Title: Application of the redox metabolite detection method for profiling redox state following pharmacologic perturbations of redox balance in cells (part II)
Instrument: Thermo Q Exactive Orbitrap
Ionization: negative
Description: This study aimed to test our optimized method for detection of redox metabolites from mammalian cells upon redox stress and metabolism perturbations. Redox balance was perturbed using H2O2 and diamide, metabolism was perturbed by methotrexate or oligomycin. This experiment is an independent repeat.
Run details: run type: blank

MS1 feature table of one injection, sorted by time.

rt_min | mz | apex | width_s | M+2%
17.14 | 290.897 | 1.8e4 | 4 | -
17.18 | 105.056 | 2.4e4 | 15 | -
17.18 | 197.118 | 2.3e4 | 68 | -
17.18 | 279.233 | 2.3e4 | 7 | -
17.18 | 416.872 | 2.0e4 | 24 | -
17.18 | 298.047 | 1.8e4 | 15 | -
17.18 | 229.145 | 1.7e4 | 11 | -
17.18 | 107.934 | 1.7e4 | 18 | -
17.21 | 192.976 | 2.9e4 | 37 | -
17.21 | 172.106 | 2.7e4 | 20 | -
17.21 | 216.934 | 2.4e4 | 13 | -
17.21 | 378.862 | 2.3e4 | 17 | -
17.21 | 235.134 | 2.2e4 | 7 | -
17.21 | 145.087 | 2.1e4 | 44 | -
17.21 | 197.166 | 1.9e4 | 13 | -
17.21 | 126.092 | 1.8e4 | 13 | -
17.25 | 190.943 | 2.6e4 | 105 | -
17.25 | 396.886 | 2.5e4 | 85 | -
17.25 | 358.888 | 2.2e4 | 33 | -
17.25 | 414.871 | 2.2e4 | 9 | -
17.25 | 246.930 | 2.0e4 | 18 | -
17.25 | 376.898 | 1.9e4 | 9 | -
17.25 | 318.883 | 1.7e4 | 7 | -
17.25 | 420.845 | 1.7e4 | 4 | -
17.29 | 380.851 | 2.4e4 | 5 | -
17.29 | 376.867 | 2.3e4 | 13 | -
17.29 | 247.171 | 2.0e4 | 9 | -
17.29 | 198.950 | 2.0e4 | 18 | -
17.29 | 112.999 | 2.0e4 | 15 | -
17.29 | 192.920 | 1.9e4 | 13 | -
17.29 | 181.087 | 1.7e4 | 9 | -
17.32 | 356.868 | 3.1e4 | 16 | -
17.32 | 213.067 | 2.3e4 | 24 | -
17.32 | 143.035 | 2.2e4 | 35 | -
17.32 | 119.050 | 2.0e4 | 13 | -
17.32 | 93.018 | 2.0e4 | 33 | -
17.32 | 378.850 | 1.9e4 | 9 | -
17.32 | 434.870 | 1.8e4 | 18 | -
17.32 | 361.860 | 1.7e4 | 9 | -
17.36 | 125.061 | 2.9e4 | 20 | -
17.36 | 172.983 | 2.8e4 | 85 | -
17.36 | 316.888 | 2.7e4 | 8 | -
17.36 | 172.106 | 2.6e4 | 94 | -
17.36 | 213.150 | 2.5e4 | 18 | -
17.36 | 94.990 | 2.5e4 | 11 | -
17.36 | 116.080 | 2.2e4 | 28 | -
17.40 | 99.009 | 3.1e4 | 31 | -
17.40 | 119.965 | 2.3e4 | 20 | -
17.40 | 177.936 | 2.2e4 | 22 | -
17.40 | 174.966 | 2.1e4 | 18 | -
17.40 | 247.170 | 2.0e4 | 9 | -
17.43 | 196.929 | 2.7e4 | 11 | -
17.43 | 318.883 | 1.9e4 | 9 | -
17.43 | 214.190 | 1.8e4 | 15 | -
17.43 | 380.896 | 1.8e4 | 15 | -
17.43 | 454.844 | 1.8e4 | 18 | -
17.43 | 114.020 | 1.7e4 | 18 | -
17.43 | 374.878 | 1.7e4 | 26 | -
17.47 | 396.873 | 2.9e4 | 25 | -
17.47 | 151.077 | 2.6e4 | 53 | -
17.47 | 340.859 | 2.1e4 | 9 | -
17.47 | 225.186 | 1.8e4 | 9 | -
17.47 | 498.805 | 1.8e4 | 7 | -
17.47 | 207.139 | 1.8e4 | 9 | -
17.50 | 170.082 | 2.5e4 | 37 | -
17.50 | 197.155 | 2.4e4 | 44 | -
17.50 | 136.950 | 2.3e4 | 50 | -
17.50 | 131.071 | 2.3e4 | 64 | -
17.50 | 238.910 | 2.2e4 | 14 | -
17.50 | 105.056 | 2.1e4 | 15 | -
17.50 | 220.900 | 1.8e4 | 13 | -
17.54 | 156.968 | 3.0e4 | 48 | -
17.54 | 166.041 | 2.7e4 | 46 | -
17.54 | 163.040 | 2.5e4 | 13 | -
17.54 | 169.135 | 2.5e4 | 79 | -
17.54 | 279.233 | 2.5e4 | 8 | -
17.54 | 336.882 | 2.3e4 | 13 | -
17.54 | 93.019 | 2.3e4 | 39 | -
17.54 | 180.952 | 2.0e4 | 26 | -
17.54 | 197.166 | 1.9e4 | 9 | -
17.54 | 328.880 | 1.8e4 | 13 | -
17.54 | 332.910 | 1.8e4 | 20 | -
17.58 | 208.954 | 2.9e4 | 112 | -
17.58 | 103.040 | 2.9e4 | 94 | -
17.58 | 187.061 | 2.6e4 | 20 | -
17.58 | 180.989 | 2.2e4 | 13 | -
17.58 | 167.071 | 2.1e4 | 24 | -
17.58 | 92.025 | 2.0e4 | 9 | -
17.58 | 429.034 | 2.0e4 | 11 | -
17.58 | 112.999 | 2.0e4 | 11 | -
17.61 | 117.056 | 2.5e4 | 26 | -
17.61 | 296.913 | 2.5e4 | 34 | -
17.61 | 316.887 | 2.3e4 | 20 | -
17.61 | 290.897 | 2.2e4 | 11 | -
17.61 | 93.001 | 2.0e4 | 11 | -
17.61 | 136.041 | 1.9e4 | 22 | -
17.65 | 221.155 | 2.8e4 | 15 | -
17.65 | 211.145 | 2.8e4 | 24 | -
17.65 | 182.964 | 2.7e4 | 55 | -
17.65 | 276.926 | 2.4e4 | 26 | -
17.65 | 490.875 | 2.1e4 | 11 | -
17.65 | 334.929 | 1.8e4 | 16 | -
17.65 | 460.836 | 1.8e4 | 9 | -
17.65 | 456.834 | 1.8e4 | 7 | -
17.65 | 227.129 | 1.8e4 | 8 | -
17.67 | 338.870 | 2.3e4 | 8 | -
17.69 | 276.908 | 3.6e4 | 33 | -
17.69 | 133.066 | 2.5e4 | 22 | -
17.69 | 109.041 | 2.3e4 | 15 | -
17.69 | 191.020 | 2.2e4 | 18 | -
17.69 | 218.905 | 2.0e4 | 26 | -
17.69 | 213.067 | 2.0e4 | 9 | -
17.69 | 207.139 | 1.9e4 | 9 | -
17.69 | 130.051 | 1.9e4 | 11 | -
17.69 | 207.103 | 1.9e4 | 18 | -
17.69 | 99.926 | 1.8e4 | 26 | -
17.72 | 88.040 | 2.1e4 | 42 | -
17.72 | 107.934 | 1.7e4 | 20 | -
17.76 | 258.948 | 2.6e4 | 19 | -
17.76 | 438.841 | 2.2e4 | 7 | -
17.76 | 276.927 | 2.0e4 | 10 | -
17.76 | 246.930 | 1.9e4 | 8 | -
17.80 | 354.916 | 2.4e4 | 5 | -
17.80 | 238.109 | 2.0e4 | 18 | -
17.83 | 119.050 | 2.3e4 | 31 | -
17.83 | 216.935 | 2.2e4 | 15 | -
17.83 | 170.082 | 2.2e4 | 20 | -
17.83 | 173.970 | 2.0e4 | 44 | -
17.83 | 400.889 | 2.0e4 | 15 | -
17.83 | 408.857 | 1.8e4 | 9 | -
17.83 | 292.948 | 1.7e4 | 9 | -
17.83 | 227.129 | 1.7e4 | 5 | -
17.87 | 143.035 | 2.8e4 | 96 | -
17.87 | 198.918 | 2.4e4 | 9 | -
17.87 | 180.952 | 2.1e4 | 15 | -
17.87 | 167.108 | 2.0e4 | 9 | -
17.87 | 136.950 | 2.0e4 | 24 | -
17.91 | 141.056 | 2.5e4 | 37 | -
17.91 | 190.943 | 2.4e4 | 11 | -
17.91 | 290.897 | 1.9e4 | 7 | -
17.94 | 378.875 | 3.3e4 | 24 | -
17.94 | 119.964 | 2.2e4 | 26 | -
17.94 | 181.087 | 2.0e4 | 33 | -
17.94 | 466.989 | 2.0e4 | 7 | -
17.94 | 221.182 | 1.9e4 | 7 | -
17.94 | 422.865 | 1.8e4 | 15 | -
17.94 | 360.865 | 1.8e4 | 9 | -
17.94 | 282.906 | 1.7e4 | 7 | -
17.98 | 117.056 | 2.7e4 | 39 | -
17.98 | 213.150 | 2.2e4 | 53 | -
17.98 | 197.118 | 2.0e4 | 18 | -
17.98 | 154.088 | 1.8e4 | 15 | -
18.02 | 216.124 | 2.4e4 | 11 | -
18.02 | 292.192 | 2.4e4 | 20 | -
18.02 | 93.001 | 1.8e4 | 26 | -
18.05 | 180.958 | 1.8e4 | 9 | -
18.07 | 235.134 | 1.8e4 | 42 | -
18.09 | 125.097 | 2.6e4 | 118 | -
18.09 | 213.067 | 2.2e4 | 20 | -
18.09 | 192.976 | 2.0e4 | 24 | -
18.09 | 251.947 | 1.9e4 | 11 | -
18.09 | 378.863 | 1.7e4 | 11 | -
18.09 | 100.040 | 1.7e4 | 18 | -
18.13 | 198.918 | 2.4e4 | 74 | -
18.13 | 183.139 | 2.0e4 | 13 | -
18.13 | 360.852 | 1.9e4 | 9 | -
18.13 | 262.908 | 1.7e4 | 13 | -
18.16 | 256.908 | 3.5e4 | 13 | -
18.16 | 163.040 | 2.1e4 | 20 | -
18.16 | 109.029 | 2.0e4 | 11 | -
18.16 | 123.045 | 1.8e4 | 9 | -
18.20 | 116.080 | 2.7e4 | 9 | -
18.20 | 167.071 | 2.4e4 | 9 | -
18.20 | 138.983 | 2.1e4 | 72 | -
18.20 | 238.109 | 2.0e4 | 9 | -
18.20 | 187.134 | 1.9e4 | 11 | -
18.20 | 316.860 | 1.8e4 | 22 | -
18.23 | 130.051 | 2.8e4 | 33 | -
18.23 | 238.910 | 2.4e4 | 15 | -
18.23 | 265.148 | 2.0e4 | 38 | -
18.23 | 174.966 | 2.0e4 | 22 | -
18.23 | 224.881 | 1.8e4 | 11 | -
18.23 | 167.108 | 1.8e4 | 15 | -
18.23 | 231.176 | 1.7e4 | 7 | -
18.25 | 262.873 | 1.8e4 | 19 | -
18.27 | 228.940 | 3.2e4 | 5 | -
18.27 | 154.087 | 2.7e4 | 70 | -
18.27 | 207.103 | 2.4e4 | 13 | -
18.27 | 256.880 | 2.3e4 | 23 | -
18.27 | 300.870 | 2.3e4 | 25 | -
18.27 | 114.020 | 2.2e4 | 28 | -
18.27 | 93.018 | 2.1e4 | 22 | -
18.27 | 119.050 | 2.1e4 | 15 | -
18.27 | 247.170 | 2.0e4 | 7 | -
18.27 | 166.041 | 1.9e4 | 42 | -
18.27 | 196.901 | 1.7e4 | 11 | -
18.31 | 93.019 | 2.1e4 | 31 | -
18.31 | 266.870 | 1.9e4 | 7 | -
18.31 | 316.887 | 1.8e4 | 20 | -
18.33 | 340.862 | 1.7e4 | 18 | -
18.34 | 238.900 | 2.0e4 | 10 | -
18.34 | 236.898 | 2.0e4 | 13 | -
18.34 | 218.905 | 2.0e4 | 18 | -
18.34 | 139.040 | 1.7e4 | 9 | -
18.38 | 162.912 | 3.7e4 | 31 | -
18.38 | 145.087 | 2.3e4 | 48 | -
18.38 | 136.950 | 2.0e4 | 11 | -
18.38 | 198.950 | 2.0e4 | 35 | -
18.38 | 424.860 | 2.0e4 | 13 | -
18.38 | 180.990 | 2.0e4 | 24 | -
18.42 | 433.028 | 2.0e4 | 10 | -
18.42 | 183.139 | 2.0e4 | 15 | -
18.45 | 356.893 | 3.9e4 | 11 | -
18.45 | 238.910 | 2.5e4 | 7 | -
18.45 | 186.115 | 2.5e4 | 50 | -
18.45 | 260.892 | 1.8e4 | 18 | -
18.45 | 299.045 | 1.8e4 | 20 | -
18.45 | 340.922 | 1.7e4 | 7 | -
18.49 | 384.867 | 3.2e4 | 7 | -
18.49 | 109.041 | 2.5e4 | 105 | -
18.49 | 392.880 | 2.2e4 | 26 | -
18.49 | 197.118 | 2.2e4 | 85 | -
18.49 | 114.020 | 2.0e4 | 18 | -
18.49 | 197.097 | 1.7e4 | 22 | -
18.53 | 152.984 | 3.9e4 | 68 | -
18.53 | 376.867 | 2.1e4 | 18 | -
18.53 | 125.024 | 2.0e4 | 13 | -
18.53 | 221.182 | 1.7e4 | 5 | -
18.56 | 119.965 | 2.3e4 | 66 | -
18.56 | 396.856 | 1.9e4 | 4 | -
18.56 | 318.876 | 1.8e4 | 19 | -
18.56 | 236.975 | 1.8e4 | 8 | -
18.56 | 232.937 | 1.8e4 | 28 | -
18.60 | 197.155 | 2.6e4 | 35 | -
18.60 | 414.871 | 2.4e4 | 5 | -
18.60 | 180.952 | 2.2e4 | 13 | -
18.60 | 86.025 | 2.2e4 | 20 | -
18.60 | 239.129 | 1.8e4 | 11 | -
18.60 | 247.171 | 1.8e4 | 22 | -
18.60 | 372.914 | 1.7e4 | 11 | -
18.64 | 119.050 | 2.5e4 | 37 | -
18.64 | 390.860 | 2.5e4 | 12 | -
18.64 | 376.899 | 2.3e4 | 11 | -
18.64 | 296.913 | 2.1e4 | 11 | -
18.64 | 152.927 | 2.1e4 | 18 | -
18.64 | 278.890 | 2.1e4 | 32 | -
18.64 | 432.873 | 1.7e4 | 4 | -
18.67 | 192.976 | 2.7e4 | 28 | -
18.67 | 99.009 | 2.7e4 | 20 | -
18.67 | 149.061 | 2.7e4 | 109 | -
18.67 | 340.861 | 2.3e4 | 9 | -
18.67 | 192.920 | 2.3e4 | 31 | -
18.67 | 174.966 | 2.2e4 | 18 | -
18.67 | 252.944 | 2.1e4 | 7 | -
18.67 | 173.970 | 2.0e4 | 33 | -
18.67 | 96.009 | 1.7e4 | 9 | -
18.71 | 115.004 | 3.0e4 | 136 | -
18.71 | 300.905 | 2.9e4 | 14 | -
18.71 | 292.917 | 2.7e4 | 19 | -
18.71 | 118.005 | 2.2e4 | 33 | -
18.71 | 231.176 | 1.9e4 | 11 | -
18.71 | 329.925 | 1.8e4 | 18 | -
18.71 | 332.910 | 1.8e4 | 18 | -
18.75 | 191.020 | 2.4e4 | 81 | -
18.75 | 444.833 | 2.2e4 | 7 | -
18.75 | 356.868 | 1.8e4 | 39 | -
18.75 | 221.082 | 1.7e4 | 24 | -
18.78 | 191.129 | 3.3e4 | 53 | -
18.78 | 136.041 | 1.8e4 | 37 | -
18.78 | 251.947 | 1.8e4 | 9 | -
18.78 | 177.129 | 1.7e4 | 9 | -
18.82 | 420.876 | 2.8e4 | 8 | -
18.82 | 96.960 | 2.7e4 | 109 | -
18.82 | 151.077 | 2.5e4 | 28 | -
18.82 | 156.140 | 1.9e4 | 11 | -
18.82 | 408.857 | 1.9e4 | 7 | -
18.86 | 234.933 | 2.5e4 | 10 | -
18.86 | 216.124 | 2.5e4 | 11 | -
18.86 | 99.009 | 2.5e4 | 11 | -
18.86 | 262.907 | 1.7e4 | 9 | -
18.89 | 252.955 | 2.6e4 | 13 | -
18.89 | 212.963 | 2.4e4 | 18 | -
18.89 | 182.964 | 2.2e4 | 48 | -
18.89 | 131.071 | 2.1e4 | 26 | -
18.89 | 366.941 | 1.8e4 | 12 | -
18.89 | 380.851 | 1.8e4 | 11 | -
18.93 | 235.134 | 3.1e4 | 6 | -
18.93 | 213.150 | 2.7e4 | 37 | -
18.93 | 173.970 | 2.5e4 | 26 | -
18.93 | 94.996 | 2.4e4 | 22 | -
18.93 | 163.040 | 2.4e4 | 35 | -
18.93 | 229.145 | 2.3e4 | 14 | -
18.93 | 141.056 | 2.2e4 | 46 | -
18.93 | 338.870 | 1.7e4 | 24 | -
18.93 | 382.865 | 1.7e4 | 11 | -
18.96 | 211.145 | 2.4e4 | 11 | -
18.96 | 124.040 | 2.4e4 | 61 | -
18.96 | 125.024 | 2.4e4 | 15 | -
18.96 | 186.115 | 2.2e4 | 28 | -
18.96 | 252.944 | 2.2e4 | 24 | -
18.96 | 112.040 | 1.7e4 | 59 | -
18.96 | 396.856 | 1.7e4 | 13 | -
19.00 | 320.916 | 3.4e4 | 11 | -
19.00 | 272.942 | 3.0e4 | 162 | -
19.00 | 93.019 | 2.9e4 | 26 | -
19.00 | 208.954 | 2.7e4 | 57 | -
19.00 | 190.943 | 2.2e4 | 57 | -
19.00 | 114.020 | 2.1e4 | 20 | -
19.00 | 180.952 | 1.9e4 | 13 | -
19.00 | 438.829 | 1.9e4 | 11 | -
19.00 | 187.061 | 1.8e4 | 9 | -
19.00 | 167.072 | 1.8e4 | 11 | -
19.00 | 307.213 | 1.7e4 | 7 | -
19.02 | 416.847 | 1.7e4 | 8 | -
19.04 | 276.907 | 3.2e4 | 7 | -
19.04 | 111.009 | 2.8e4 | 138 | -
19.04 | 172.106 | 2.6e4 | 44 | -
19.04 | 214.939 | 2.6e4 | 15 | -
19.04 | 354.892 | 2.4e4 | 15 | -
19.04 | 380.896 | 2.3e4 | 11 | -
19.04 | 207.103 | 2.0e4 | 18 | -
19.04 | 178.096 | 1.9e4 | 13 | -
19.04 | 174.966 | 1.8e4 | 9 | -
19.07 | 214.952 | 3.8e4 | 197 | -
19.07 | 194.906 | 2.6e4 | 24 | -
19.07 | 380.851 | 2.2e4 | 7 | -
19.07 | 366.877 | 2.2e4 | 9 | -
19.11 | 172.983 | 2.6e4 | 50 | -
19.11 | 192.976 | 2.5e4 | 31 | -
19.11 | 181.087 | 2.4e4 | 55 | -
19.11 | 294.912 | 2.4e4 | 57 | -
19.11 | 280.207 | 2.4e4 | 35 | -
19.11 | 216.934 | 2.4e4 | 15 | -
19.11 | 112.999 | 2.2e4 | 28 | -
19.11 | 123.045 | 1.9e4 | 22 | -
19.15 | 239.129 | 2.4e4 | 11 | -
19.15 | 408.857 | 2.2e4 | 8 | -
19.15 | 378.850 | 2.1e4 | 4 | -
19.15 | 145.087 | 1.8e4 | 22 | -
19.15 | 183.139 | 1.8e4 | 9 | -
19.18 | 173.082 | 2.8e4 | 136 | -
19.18 | 118.005 | 2.5e4 | 31 | -
19.18 | 131.071 | 2.4e4 | 42 | -
19.22 | 246.930 | 3.1e4 | 18 | -
19.22 | 396.873 | 2.6e4 | 25 | -
19.22 | 276.901 | 2.3e4 | 26 | -
19.22 | 133.066 | 2.2e4 | 42 | -
19.22 | 163.077 | 2.1e4 | 13 | -
19.22 | 278.890 | 2.1e4 | 4 | -
19.22 | 247.170 | 1.9e4 | 26 | -
19.22 | 358.865 | 1.8e4 | 9 | -
19.26 | 94.990 | 2.4e4 | 9 | -
19.26 | 197.155 | 2.3e4 | 31 | -
19.26 | 402.878 | 2.0e4 | 55 | -
19.26 | 466.989 | 1.9e4 | 15 | -
19.26 | 426.881 | 1.7e4 | 22 | -
19.29 | 392.880 | 3.2e4 | 21 | -
19.29 | 116.035 | 2.4e4 | 48 | -
19.29 | 340.922 | 2.4e4 | 25 | -
19.29 | 280.943 | 2.3e4 | 23 | -
19.29 | 277.145 | 2.2e4 | 13 | -
19.29 | 213.067 | 2.1e4 | 9 | -
19.29 | 358.876 | 2.0e4 | 4 | -
19.29 | 388.870 | 1.9e4 | 11 | -
19.29 | 282.961 | 1.9e4 | 18 | -
19.29 | 166.041 | 1.8e4 | 11 | -
19.29 | 156.968 | 1.8e4 | 13 | -
19.29 | 416.846 | 1.7e4 | 5 | -
19.33 | 355.188 | 3.7e4 | 26 | -
19.33 | 191.129 | 2.9e4 | 13 | -
19.33 | 448.850 | 2.6e4 | 8 | -
19.33 | 340.898 | 2.4e4 | 20 | -
19.33 | 93.001 | 2.3e4 | 13 | -
19.33 | 331.891 | 2.2e4 | 8 | -
19.33 | 260.892 | 2.2e4 | 13 | -
19.33 | 138.983 | 2.0e4 | 33 | -
19.33 | 316.893 | 1.8e4 | 14 | -
19.33 | 114.020 | 1.8e4 | 13 | -
19.33 | 382.866 | 1.8e4 | 18 | -
19.33 | 298.047 | 1.7e4 | 11 | -
19.35 | 328.880 | 2.5e4 | 26 | -
19.35 | 282.906 | 2.0e4 | 37 | -
19.37 | 506.832 | 3.3e4 | 7 | -
19.37 | 312.915 | 2.7e4 | 18 | -
19.37 | 268.925 | 2.7e4 | 18 | -
19.37 | 80.012 | 2.5e4 | 39 | -
19.37 | 400.889 | 2.4e4 | 23 | -
19.37 | 88.040 | 2.2e4 | 37 | -
19.37 | 248.973 | 2.0e4 | 7 | -
19.37 | 406.894 | 2.0e4 | 24 | -
19.37 | 378.919 | 1.9e4 | 35 | -
19.37 | 472.866 | 1.8e4 | 13 | -
19.37 | 334.917 | 1.7e4 | 9 | -
19.39 | 440.861 | 2.1e4 | 13 | -
19.39 | 340.910 | 2.1e4 | 26 | -
19.40 | 316.907 | 3.8e4 | 19 | -
19.40 | 292.192 | 3.3e4 | 12 | -
19.40 | 170.102 | 3.2e4 | 64 | -
19.40 | 370.873 | 3.1e4 | 19 | -
19.40 | 360.896 | 3.1e4 | 39 | -
